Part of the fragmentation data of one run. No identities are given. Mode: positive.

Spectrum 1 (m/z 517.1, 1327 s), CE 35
ion at 499.2, 100
ion at 163.2, 1

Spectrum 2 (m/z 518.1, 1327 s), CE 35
ion at 499.1, 100
ion at 500.2, 10
ion at 163.0, 1

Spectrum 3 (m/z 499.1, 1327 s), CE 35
ion at 319.1, 100
ion at 163.1, 89
ion at 320.2, 15
ion at 164.1, 8
ion at 145.1, 5
ion at 337.2, 2

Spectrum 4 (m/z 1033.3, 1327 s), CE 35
ion at 499.2, 100
ion at 1014.8, 23
ion at 835.3, 18
ion at 517.0, 15
ion at 678.9, 14
ion at 805.0, 13
ion at 922.9, 13
ion at 937.9, 11
ion at 928.9, 10
ion at 853.2, 9
ion at 774.8, 9
ion at 860.1, 8
ion at 787.4, 8
ion at 1013.8, 7
ion at 724.2, 7
ion at 651.2, 7
ion at 578.6, 6
ion at 743.2, 6

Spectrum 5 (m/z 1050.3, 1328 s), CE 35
ion at 499.2, 100
ion at 516.7, 20
ion at 872.0, 7
ion at 1022.6, 7
ion at 679.1, 6
ion at 996.1, 5
ion at 319.4, 5
ion at 661.5, 5
ion at 930.5, 4
ion at 990.1, 4
ion at 810.7, 4
ion at 951.5, 3
ion at 790.5, 3
ion at 1012.4, 3
ion at 517.4, 3
ion at 1015.1, 3
ion at 869.8, 3
ion at 773.6, 3

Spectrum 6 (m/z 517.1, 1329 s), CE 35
ion at 499.2, 100
ion at 163.2, 1
ion at 337.3, 1

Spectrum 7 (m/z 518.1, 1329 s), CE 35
ion at 499.2, 100
ion at 500.2, 7
ion at 163.1, 1
ion at 337.1, 1

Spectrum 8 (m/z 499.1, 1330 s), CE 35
ion at 319.1, 100
ion at 163.1, 95
ion at 320.1, 14
ion at 164.1, 7
ion at 145.1, 6
ion at 337.2, 2

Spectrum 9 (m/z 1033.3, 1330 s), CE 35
ion at 499.1, 100
ion at 1011.9, 56
ion at 415.0, 33
ion at 516.9, 29
ion at 414.2, 24
ion at 999.7, 22
ion at 577.2, 21
ion at 972.9, 19
ion at 851.3, 19
ion at 887.6, 18
ion at 841.6, 18
ion at 774.5, 17
ion at 415.6, 16
ion at 988.9, 16
ion at 870.1, 16
ion at 811.6, 16
ion at 759.4, 15
ion at 559.0, 15

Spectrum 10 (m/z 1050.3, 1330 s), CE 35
ion at 499.2, 100
ion at 516.7, 24
ion at 791.6, 18
ion at 732.0, 13
ion at 1030.6, 13
ion at 862.2, 12
ion at 319.0, 9
ion at 743.7, 9
ion at 951.5, 8
ion at 688.7, 8
ion at 978.1, 7
ion at 949.0, 7
ion at 811.1, 6
ion at 1012.0, 6
ion at 821.2, 6
ion at 484.1, 5
ion at 706.6, 5
ion at 1010.9, 4

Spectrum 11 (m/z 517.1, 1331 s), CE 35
ion at 499.1, 100
ion at 163.1, 1

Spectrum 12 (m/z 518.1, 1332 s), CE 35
ion at 499.1, 100
ion at 500.2, 9
ion at 163.2, 1

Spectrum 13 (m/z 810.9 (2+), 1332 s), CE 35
ion at 680.1, 100
ion at 736.3, 93
ion at 737.0, 87
ion at 1164.6, 36
ion at 666.1, 30
ion at 737.7, 29
ion at 788.1, 24
ion at 681.2, 23
ion at 1165.5, 23
ion at 722.5, 21
ion at 1065.5, 16
ion at 788.9, 15
ion at 723.3, 13
ion at 679.5, 12
ion at 793.1, 12
ion at 1221.7, 11
ion at 727.8, 10
ion at 994.5, 10

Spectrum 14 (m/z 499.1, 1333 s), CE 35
ion at 319.1, 100
ion at 163.0, 99
ion at 320.1, 17
ion at 164.2, 9
ion at 145.1, 5
ion at 337.2, 2

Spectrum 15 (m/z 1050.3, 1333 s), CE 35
ion at 499.2, 100
ion at 810.7, 48
ion at 517.2, 44
ion at 631.1, 32
ion at 961.0, 32
ion at 1030.7, 30
ion at 726.8, 30
ion at 1014.0, 26
ion at 850.8, 23
ion at 812.6, 22
ion at 990.8, 21
ion at 1025.4, 20
ion at 1013.2, 19
ion at 781.5, 18
ion at 678.7, 16
ion at 751.2, 14
ion at 868.9, 13
ion at 663.8, 13

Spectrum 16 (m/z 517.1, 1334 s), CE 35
ion at 499.1, 100
ion at 163.1, 1

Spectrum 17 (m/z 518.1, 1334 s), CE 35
ion at 499.1, 100
ion at 500.1, 18
ion at 163.1, 2

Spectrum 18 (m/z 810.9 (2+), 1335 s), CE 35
ion at 736.7, 100
ion at 680.1, 61
ion at 737.6, 23
ion at 788.2, 19
ion at 1164.6, 17
ion at 666.6, 16
ion at 722.6, 15
ion at 665.8, 14
ion at 1221.6, 9
ion at 1165.6, 9
ion at 1065.5, 9
ion at 680.9, 8
ion at 1066.7, 7
ion at 793.6, 6
ion at 1222.7, 6
ion at 1166.7, 5
ion at 727.7, 4
ion at 723.7, 4

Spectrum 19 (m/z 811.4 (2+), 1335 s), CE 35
ion at 736.7, 100
ion at 680.1, 59
ion at 1164.6, 18
ion at 666.0, 18
ion at 737.6, 17
ion at 722.7, 15
ion at 788.2, 14
ion at 681.1, 12
ion at 1165.7, 10
ion at 1065.6, 8
ion at 1221.6, 8
ion at 793.7, 7
ion at 1166.6, 6
ion at 1066.6, 5
ion at 1222.6, 5
ion at 994.5, 5
ion at 792.8, 4
ion at 727.8, 4

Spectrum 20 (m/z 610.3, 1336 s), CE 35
ion at 397.3, 100
ion at 448.3, 99
ion at 449.3, 29
ion at 398.4, 25
ion at 577.3, 22
ion at 195.1, 13
ion at 365.3, 13
ion at 368.2, 12
ion at 436.2, 9
ion at 578.4, 8
ion at 236.2, 7
ion at 592.4, 4
ion at 174.3, 4
ion at 366.4, 4
ion at 591.4, 3
ion at 224.1, 3
ion at 380.7, 3
ion at 437.3, 3

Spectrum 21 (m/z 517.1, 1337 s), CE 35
ion at 499.2, 100
ion at 507.2, 2
ion at 500.3, 2
ion at 163.0, 1

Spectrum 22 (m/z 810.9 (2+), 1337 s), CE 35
ion at 736.6, 100
ion at 680.2, 49
ion at 788.2, 20
ion at 737.6, 18
ion at 1164.6, 15
ion at 722.6, 15
ion at 1165.6, 11
ion at 681.1, 10
ion at 1221.6, 10
ion at 666.5, 8
ion at 665.9, 8
ion at 1065.6, 6
ion at 728.2, 6
ion at 994.5, 5
ion at 793.6, 5
ion at 1222.7, 5
ion at 792.8, 5
ion at 1166.6, 5

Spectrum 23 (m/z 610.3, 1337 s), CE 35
ion at 397.3, 100
ion at 448.3, 93
ion at 398.3, 25
ion at 449.3, 24
ion at 577.3, 22
ion at 195.1, 16
ion at 436.2, 11
ion at 365.3, 9
ion at 368.3, 9
ion at 578.4, 8
ion at 236.2, 6
ion at 366.3, 5
ion at 399.5, 4
ion at 592.3, 4
ion at 434.2, 3
ion at 450.3, 3
ion at 224.2, 3
ion at 174.2, 3

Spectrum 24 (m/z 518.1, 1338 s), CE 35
ion at 499.1, 100
ion at 500.1, 27
ion at 355.0, 2
ion at 337.1, 2
ion at 507.8, 1
ion at 163.2, 1

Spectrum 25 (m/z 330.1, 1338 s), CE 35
ion at 312.1, 100

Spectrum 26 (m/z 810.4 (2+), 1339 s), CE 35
ion at 736.6, 100
ion at 680.1, 61
ion at 1164.6, 21
ion at 666.1, 19
ion at 788.1, 19
ion at 722.7, 18
ion at 737.6, 16
ion at 681.1, 13
ion at 1165.6, 11
ion at 1065.6, 9
ion at 1221.6, 9
ion at 727.9, 8
ion at 1222.6, 7
ion at 994.6, 6
ion at 792.8, 6
ion at 793.6, 6
ion at 723.5, 6
ion at 1066.6, 5

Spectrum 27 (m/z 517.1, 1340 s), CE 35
ion at 499.1, 100
ion at 500.1, 3
ion at 163.0, 2
ion at 355.1, 2
ion at 508.0, 1
ion at 361.2, 1
ion at 501.2, 1
ion at 507.4, 1

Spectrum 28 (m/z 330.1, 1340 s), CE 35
ion at 312.1, 100
ion at 313.3, 1

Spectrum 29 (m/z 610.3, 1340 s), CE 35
ion at 397.2, 100
ion at 448.3, 93
ion at 449.3, 27
ion at 398.3, 24
ion at 577.3, 21
ion at 195.2, 19
ion at 368.2, 15
ion at 365.2, 13
ion at 436.1, 12
ion at 578.4, 11
ion at 236.3, 7
ion at 396.3, 6
ion at 591.3, 4
ion at 592.3, 4
ion at 413.5, 4
ion at 224.2, 4
ion at 399.4, 4
ion at 437.3, 3

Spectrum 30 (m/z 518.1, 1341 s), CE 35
ion at 499.1, 100
ion at 500.3, 30
ion at 163.2, 3
ion at 337.2, 2
ion at 354.9, 2
ion at 412.4, 1
ion at 508.2, 1

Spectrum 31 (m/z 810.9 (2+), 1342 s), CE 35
ion at 736.6, 100
ion at 680.1, 56
ion at 1164.5, 20
ion at 737.6, 19
ion at 666.0, 19
ion at 788.2, 16
ion at 681.1, 12
ion at 1165.6, 11
ion at 722.4, 8
ion at 723.1, 8
ion at 1221.7, 7
ion at 793.6, 6
ion at 1065.5, 6
ion at 1066.6, 5
ion at 727.7, 5
ion at 1222.7, 5
ion at 1166.6, 4
ion at 728.6, 4

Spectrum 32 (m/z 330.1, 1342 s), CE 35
ion at 312.2, 100
ion at 313.3, 1

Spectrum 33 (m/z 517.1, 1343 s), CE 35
ion at 499.1, 100
ion at 163.2, 4
ion at 337.3, 2
ion at 500.0, 2
ion at 355.0, 2
ion at 500.6, 1

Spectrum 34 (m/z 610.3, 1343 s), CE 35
ion at 397.2, 100
ion at 448.3, 85
ion at 577.3, 23
ion at 449.3, 23
ion at 398.3, 21
ion at 195.2, 18
ion at 436.2, 14
ion at 365.2, 11
ion at 368.3, 10
ion at 578.3, 8
ion at 236.2, 8
ion at 366.3, 5
ion at 592.3, 5
ion at 399.4, 3
ion at 450.4, 3
ion at 224.2, 3
ion at 591.3, 3
ion at 369.3, 3

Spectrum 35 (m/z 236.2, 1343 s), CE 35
ion at 86.1, 100
ion at 87.2, 6

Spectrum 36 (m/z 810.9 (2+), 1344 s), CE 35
ion at 736.6, 100
ion at 680.1, 65
ion at 737.6, 28
ion at 1164.5, 18
ion at 788.1, 16
ion at 1165.5, 16
ion at 666.6, 15
ion at 722.7, 13
ion at 793.7, 12
ion at 681.1, 12
ion at 665.9, 10
ion at 1065.5, 9
ion at 1221.6, 9
ion at 727.7, 6
ion at 789.0, 6
ion at 1222.6, 5
ion at 1066.6, 5
ion at 1166.7, 4

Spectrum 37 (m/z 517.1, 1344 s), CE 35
ion at 499.1, 100
ion at 163.1, 3
ion at 500.1, 3
ion at 337.3, 2
ion at 355.1, 1

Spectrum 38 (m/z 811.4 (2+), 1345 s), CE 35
ion at 737.1, 100
ion at 736.4, 100
ion at 680.1, 95
ion at 1164.6, 32
ion at 722.6, 28
ion at 788.1, 26
ion at 666.2, 25
ion at 681.1, 20
ion at 1165.6, 18
ion at 793.2, 16
ion at 1065.5, 14
ion at 1221.6, 10
ion at 727.7, 10
ion at 738.1, 8
ion at 1166.6, 7
ion at 788.9, 7
ion at 994.6, 7
ion at 1222.7, 7

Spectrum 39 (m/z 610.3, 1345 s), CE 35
ion at 397.2, 100
ion at 448.2, 98
ion at 449.3, 24
ion at 398.3, 23
ion at 577.4, 21
ion at 195.1, 17
ion at 436.2, 16
ion at 365.2, 14
ion at 236.2, 11
ion at 368.3, 11
ion at 578.4, 7
ion at 450.3, 4
ion at 366.2, 4
ion at 592.3, 3
ion at 399.4, 3
ion at 434.4, 3
ion at 437.2, 3
ion at 224.2, 3

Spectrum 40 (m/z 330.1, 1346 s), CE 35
ion at 312.1, 100
ion at 313.1, 5
ion at 253.0, 2
ion at 310.6, 1

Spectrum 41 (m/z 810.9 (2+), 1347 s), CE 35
ion at 736.7, 100
ion at 680.1, 63
ion at 737.6, 22
ion at 666.3, 21
ion at 1164.6, 21
ion at 788.1, 17
ion at 1165.7, 12
ion at 722.7, 12
ion at 681.1, 11
ion at 1221.7, 10
ion at 1065.6, 10
ion at 793.2, 9
ion at 994.6, 7
ion at 794.1, 6
ion at 789.2, 6
ion at 1222.6, 6
ion at 723.5, 5
ion at 1166.8, 5

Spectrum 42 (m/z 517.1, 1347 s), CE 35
ion at 499.1, 100
ion at 163.2, 4
ion at 500.1, 4
ion at 337.2, 1

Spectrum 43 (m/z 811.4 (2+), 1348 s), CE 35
ion at 736.7, 100
ion at 680.1, 63
ion at 737.6, 23
ion at 666.1, 17
ion at 1164.6, 16
ion at 681.1, 14
ion at 723.1, 12
ion at 787.9, 12
ion at 1165.7, 11
ion at 793.2, 11
ion at 788.6, 10
ion at 1065.6, 10
ion at 1221.6, 10
ion at 722.4, 9
ion at 1222.6, 7
ion at 727.8, 5
ion at 1066.6, 5
ion at 667.1, 4

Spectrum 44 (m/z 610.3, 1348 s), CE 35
ion at 397.2, 100
ion at 448.3, 90
ion at 577.4, 25
ion at 449.3, 25
ion at 398.3, 24
ion at 195.1, 16
ion at 436.2, 14
ion at 365.3, 13
ion at 368.2, 10
ion at 236.2, 9
ion at 578.5, 8
ion at 399.4, 5
ion at 366.2, 4
ion at 592.4, 4
ion at 450.3, 4
ion at 369.4, 4
ion at 591.4, 4
ion at 395.3, 3

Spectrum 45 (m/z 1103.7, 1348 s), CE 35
ion at 665.3, 100
ion at 666.3, 36
ion at 1043.5, 33
ion at 1044.5, 21
ion at 647.4, 21
ion at 1083.6, 17
ion at 1084.6, 15
ion at 485.3, 15
ion at 486.3, 14
ion at 892.4, 13
ion at 607.3, 12
ion at 1085.7, 10
ion at 667.3, 9
ion at 339.2, 9
ion at 893.2, 7
ion at 648.6, 7
ion at 834.3, 6
ion at 891.5, 5

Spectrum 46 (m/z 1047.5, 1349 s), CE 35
ion at 415.3, 100
ion at 397.3, 23
ion at 577.4, 21
ion at 723.1, 7
ion at 379.3, 6
ion at 578.4, 6
ion at 885.2, 5
ion at 1029.8, 4
ion at 955.3, 4
ion at 992.9, 3
ion at 416.3, 3
ion at 541.4, 3
ion at 1011.4, 3
ion at 507.8, 3
ion at 543.6, 3
ion at 739.0, 2
ion at 431.1, 2
ion at 788.5, 2

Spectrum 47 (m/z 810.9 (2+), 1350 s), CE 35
ion at 736.7, 100
ion at 679.9, 36
ion at 680.6, 30
ion at 737.6, 19
ion at 666.2, 18
ion at 1164.6, 17
ion at 788.1, 16
ion at 1165.6, 11
ion at 722.4, 10
ion at 723.1, 9
ion at 1065.5, 8
ion at 1221.6, 8
ion at 994.5, 5
ion at 789.1, 5
ion at 793.3, 5
ion at 1222.6, 4
ion at 1066.5, 4
ion at 727.8, 4

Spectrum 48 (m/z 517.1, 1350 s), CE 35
ion at 499.1, 100
ion at 500.1, 3
ion at 337.1, 3
ion at 163.1, 3
ion at 355.0, 1

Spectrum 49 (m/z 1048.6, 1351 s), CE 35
ion at 415.3, 100
ion at 577.3, 22
ion at 397.2, 20
ion at 416.4, 15
ion at 398.4, 6
ion at 885.2, 5
ion at 723.4, 5
ion at 559.3, 5
ion at 379.4, 4
ion at 722.6, 4
ion at 578.3, 4
ion at 309.1, 3
ion at 541.6, 3
ion at 739.4, 3
ion at 705.1, 3
ion at 413.5, 3
ion at 471.1, 2
ion at 411.3, 1

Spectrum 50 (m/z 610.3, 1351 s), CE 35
ion at 448.3, 100
ion at 397.3, 93
ion at 398.3, 26
ion at 577.3, 25
ion at 449.3, 23
ion at 195.2, 14
ion at 365.4, 12
ion at 368.3, 11
ion at 436.3, 11
ion at 578.3, 8
ion at 236.2, 8
ion at 366.3, 4
ion at 399.4, 4
ion at 437.3, 4
ion at 369.2, 4
ion at 592.4, 3
ion at 224.2, 3
ion at 591.5, 3

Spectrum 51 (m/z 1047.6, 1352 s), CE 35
ion at 415.3, 100
ion at 397.2, 32
ion at 577.3, 31
ion at 559.3, 8
ion at 723.4, 7
ion at 379.3, 5
ion at 885.2, 4
ion at 543.4, 4
ion at 541.3, 4
ion at 416.3, 2
ion at 523.5, 2
ion at 722.3, 2
ion at 885.8, 2
ion at 525.3, 2
ion at 309.4, 2
ion at 561.5, 2
ion at 395.3, 2
ion at 413.2, 2

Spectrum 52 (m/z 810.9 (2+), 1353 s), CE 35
ion at 736.7, 100
ion at 680.6, 36
ion at 679.8, 36
ion at 737.6, 25
ion at 1164.6, 22
ion at 788.2, 16
ion at 666.1, 16
ion at 1165.6, 14
ion at 723.2, 11
ion at 1065.6, 11
ion at 793.3, 10
ion at 1222.6, 9
ion at 1221.6, 8
ion at 722.4, 7
ion at 1066.5, 5
ion at 727.7, 5
ion at 994.4, 5
ion at 681.5, 4

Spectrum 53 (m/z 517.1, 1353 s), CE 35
ion at 499.2, 100
ion at 337.1, 4
ion at 500.3, 2
ion at 163.1, 2

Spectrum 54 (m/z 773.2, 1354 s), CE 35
ion at 319.2, 100
ion at 293.1, 36
ion at 481.2, 11
ion at 275.2, 4
ion at 320.2, 2
ion at 257.2, 2
ion at 480.6, 2
ion at 676.5, 1
ion at 245.3, 1
ion at 756.2, 1
ion at 677.9, 1

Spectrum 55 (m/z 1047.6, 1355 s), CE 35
ion at 415.3, 100
ion at 397.3, 30
ion at 577.3, 24
ion at 723.5, 16
ion at 379.6, 7
ion at 739.2, 6
ion at 559.3, 6
ion at 561.3, 5
ion at 416.4, 4
ion at 885.4, 3
ion at 413.3, 3
ion at 1025.7, 3
ion at 541.5, 3
ion at 411.4, 3
ion at 721.3, 3
ion at 361.4, 3
ion at 884.7, 3
ion at 883.2, 3

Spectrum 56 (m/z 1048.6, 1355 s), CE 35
ion at 415.4, 100
ion at 397.3, 28
ion at 577.3, 24
ion at 416.5, 22
ion at 578.4, 10
ion at 398.4, 6
ion at 723.5, 5
ion at 559.4, 5
ion at 413.4, 5
ion at 541.4, 4
ion at 885.5, 3
ion at 884.8, 3
ion at 431.1, 3
ion at 731.6, 3
ion at 738.5, 3
ion at 722.9, 3
ion at 984.5, 2
ion at 740.2, 2

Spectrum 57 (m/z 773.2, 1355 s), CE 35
ion at 319.1, 100
ion at 293.1, 43
ion at 481.1, 11
ion at 275.1, 2
ion at 245.2, 2
ion at 456.8, 2
ion at 231.2, 2
ion at 257.1, 1
ion at 753.5, 1
ion at 675.9, 1
ion at 294.1, 1
ion at 455.6, 1
ion at 465.7, 1
ion at 273.1, 1
ion at 610.7, 1

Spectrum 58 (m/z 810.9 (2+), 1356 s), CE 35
ion at 736.6, 100
ion at 680.1, 53
ion at 1164.6, 21
ion at 737.5, 16
ion at 666.1, 15
ion at 722.7, 15
ion at 1165.6, 13
ion at 681.0, 11
ion at 788.6, 10
ion at 793.0, 8
ion at 787.9, 8
ion at 1221.6, 8
ion at 1065.5, 7
ion at 1066.5, 5
ion at 1222.6, 5
ion at 738.2, 5
ion at 1166.6, 4
ion at 794.1, 4

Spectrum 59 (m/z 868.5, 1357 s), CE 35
ion at 850.6, 100
ion at 851.6, 43
ion at 852.7, 9
ion at 396.4, 2
ion at 414.4, 1

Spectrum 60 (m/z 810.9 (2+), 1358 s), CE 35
ion at 680.1, 100
ion at 736.4, 97
ion at 737.1, 97
ion at 1164.6, 36
ion at 722.7, 35
ion at 666.1, 29
ion at 788.1, 26
ion at 681.1, 25
ion at 1165.6, 19
ion at 1221.6, 17
ion at 1065.5, 13
ion at 727.8, 13
ion at 1222.6, 12
ion at 793.2, 10
ion at 994.5, 9
ion at 789.0, 8
ion at 1066.6, 7
ion at 794.0, 7

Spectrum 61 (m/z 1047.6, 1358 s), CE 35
ion at 415.4, 100
ion at 397.3, 16
ion at 416.3, 11
ion at 985.9, 9
ion at 507.7, 8
ion at 577.2, 7
ion at 812.1, 7
ion at 560.2, 6
ion at 723.6, 6
ion at 810.8, 5
ion at 992.3, 5
ion at 885.3, 5
ion at 413.6, 5
ion at 417.3, 5
ion at 722.6, 5
ion at 543.3, 5
ion at 559.3, 4
ion at 339.4, 4

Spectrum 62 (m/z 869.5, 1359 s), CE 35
ion at 850.6, 100
ion at 851.6, 59
ion at 852.6, 15
ion at 853.7, 2
ion at 396.4, 2
ion at 676.7, 2
ion at 722.6, 1
ion at 378.6, 1

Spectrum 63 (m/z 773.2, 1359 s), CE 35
ion at 319.2, 100
ion at 293.2, 26
ion at 481.0, 13
ion at 758.9, 4
ion at 712.1, 3
ion at 275.1, 3
ion at 272.6, 3
ion at 604.8, 3
ion at 755.2, 3
ion at 311.1, 3
ion at 740.5, 2
ion at 245.2, 2
ion at 290.3, 2
ion at 667.5, 2
ion at 644.8, 2
ion at 670.5, 2
ion at 320.5, 2
ion at 686.5, 2

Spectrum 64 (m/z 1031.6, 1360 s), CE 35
ion at 869.3, 100
ion at 415.3, 47
ion at 577.3, 14
ion at 723.3, 12
ion at 397.3, 8
ion at 725.3, 8
ion at 379.4, 4
ion at 995.5, 3
ion at 867.2, 3
ion at 687.3, 2
ion at 525.3, 2
ion at 559.2, 2
ion at 870.4, 2
ion at 739.4, 1
ion at 361.5, 1
ion at 417.4, 1
ion at 832.9, 1
ion at 705.2, 1

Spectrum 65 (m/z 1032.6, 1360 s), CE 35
ion at 869.4, 100
ion at 415.3, 50
ion at 870.4, 36
ion at 577.3, 17
ion at 723.3, 13
ion at 416.4, 11
ion at 397.3, 9
ion at 578.3, 6
ion at 725.3, 6
ion at 724.2, 5
ion at 561.0, 3
ion at 379.4, 2
ion at 433.3, 2
ion at 739.3, 2
ion at 543.3, 2
ion at 398.5, 2
ion at 525.4, 2
ion at 849.4, 2

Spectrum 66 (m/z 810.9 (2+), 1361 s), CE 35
ion at 736.6, 100
ion at 680.1, 62
ion at 737.6, 21
ion at 1164.6, 20
ion at 788.2, 16
ion at 722.7, 13
ion at 680.9, 10
ion at 1221.6, 10
ion at 1165.7, 9
ion at 727.7, 8
ion at 666.6, 8
ion at 665.8, 7
ion at 1065.5, 6
ion at 793.1, 6
ion at 1222.7, 5
ion at 681.6, 4
ion at 1066.6, 4
ion at 794.2, 4

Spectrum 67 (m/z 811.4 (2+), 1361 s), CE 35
ion at 736.7, 100
ion at 679.9, 34
ion at 680.6, 31
ion at 1164.6, 19
ion at 788.2, 17
ion at 737.5, 17
ion at 722.7, 15
ion at 666.6, 11
ion at 1165.6, 11
ion at 665.9, 9
ion at 1065.5, 8
ion at 1221.6, 8
ion at 793.1, 7
ion at 727.7, 6
ion at 1222.7, 6
ion at 1166.7, 4
ion at 1066.6, 4
ion at 681.6, 4

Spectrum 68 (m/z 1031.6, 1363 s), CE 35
ion at 869.3, 100
ion at 415.4, 37
ion at 577.3, 17
ion at 723.5, 12
ion at 397.3, 6
ion at 725.3, 5
ion at 995.4, 3
ion at 559.1, 3
ion at 870.4, 2
ion at 543.5, 2
ion at 724.6, 2
ion at 867.5, 2
ion at 739.4, 2
ion at 379.3, 2
ion at 705.6, 2
ion at 833.2, 1
ion at 851.3, 1
ion at 399.2, 1

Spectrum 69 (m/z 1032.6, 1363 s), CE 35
ion at 869.3, 100
ion at 415.3, 46
ion at 870.5, 25
ion at 577.3, 16
ion at 723.3, 12
ion at 416.4, 8
ion at 397.4, 8
ion at 724.6, 6
ion at 578.4, 5
ion at 725.4, 3
ion at 705.3, 3
ion at 721.3, 3
ion at 559.4, 3
ion at 561.3, 2
ion at 399.2, 2
ion at 543.5, 2
ion at 398.3, 2
ion at 739.1, 2

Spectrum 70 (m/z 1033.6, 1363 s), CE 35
ion at 869.3, 100
ion at 415.3, 51
ion at 870.4, 50
ion at 577.3, 18
ion at 723.3, 15
ion at 416.3, 14
ion at 578.4, 8
ion at 397.3, 8
ion at 725.2, 7
ion at 871.5, 7
ion at 724.3, 6
ion at 561.1, 4
ion at 559.4, 4
ion at 543.4, 4
ion at 398.5, 4
ion at 379.4, 3
ion at 417.4, 3
ion at 541.5, 3

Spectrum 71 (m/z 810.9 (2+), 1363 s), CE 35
ion at 736.7, 100
ion at 680.1, 57
ion at 1164.6, 17
ion at 737.7, 15
ion at 1165.6, 11
ion at 788.1, 10
ion at 1065.6, 9
ion at 665.9, 9
ion at 1221.6, 9
ion at 666.6, 9
ion at 681.0, 9
ion at 723.2, 8
ion at 722.4, 8
ion at 1222.6, 5
ion at 793.1, 5
ion at 1066.7, 4
ion at 994.6, 4
ion at 728.1, 4

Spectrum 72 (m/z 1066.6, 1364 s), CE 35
ion at 1031.3, 100
ion at 948.6, 11
ion at 863.5, 11
ion at 577.7, 9
ion at 960.3, 9
ion at 994.5, 9
ion at 695.2, 9
ion at 1034.9, 7
ion at 856.8, 7
ion at 707.4, 6
ion at 811.1, 6
ion at 1037.8, 4
ion at 946.7, 4
ion at 829.5, 4
ion at 388.4, 3
ion at 1019.9, 3
ion at 567.3, 3
ion at 1021.5, 3

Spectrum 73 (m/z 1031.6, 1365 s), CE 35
ion at 869.3, 100
ion at 415.3, 50
ion at 577.4, 14
ion at 397.3, 8
ion at 723.4, 7
ion at 870.4, 6
ion at 725.1, 4
ion at 561.5, 3
ion at 379.3, 2
ion at 579.2, 2
ion at 543.3, 2
ion at 995.5, 2
ion at 417.3, 2
ion at 319.4, 2
ion at 541.3, 2
ion at 433.3, 2
ion at 309.0, 2
ion at 411.4, 2

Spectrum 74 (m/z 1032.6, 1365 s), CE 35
ion at 869.3, 100
ion at 415.3, 60
ion at 870.3, 31
ion at 577.3, 13
ion at 416.4, 11
ion at 397.4, 10
ion at 723.4, 10
ion at 725.2, 6
ion at 578.2, 5
ion at 724.4, 5
ion at 995.4, 4
ion at 559.4, 3
ion at 543.4, 2
ion at 293.1, 2
ion at 726.1, 2
ion at 379.4, 2
ion at 867.4, 2
ion at 687.2, 2

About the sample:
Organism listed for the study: Solanum melongena
MS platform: LTQ-FT (Thermo Fisher Scientific)
This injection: cultivar: Senryounigou; tissue: peel of fruit; organism: Solanum melongena
Project: Comparison of metabolites among eggplant fruit tissues
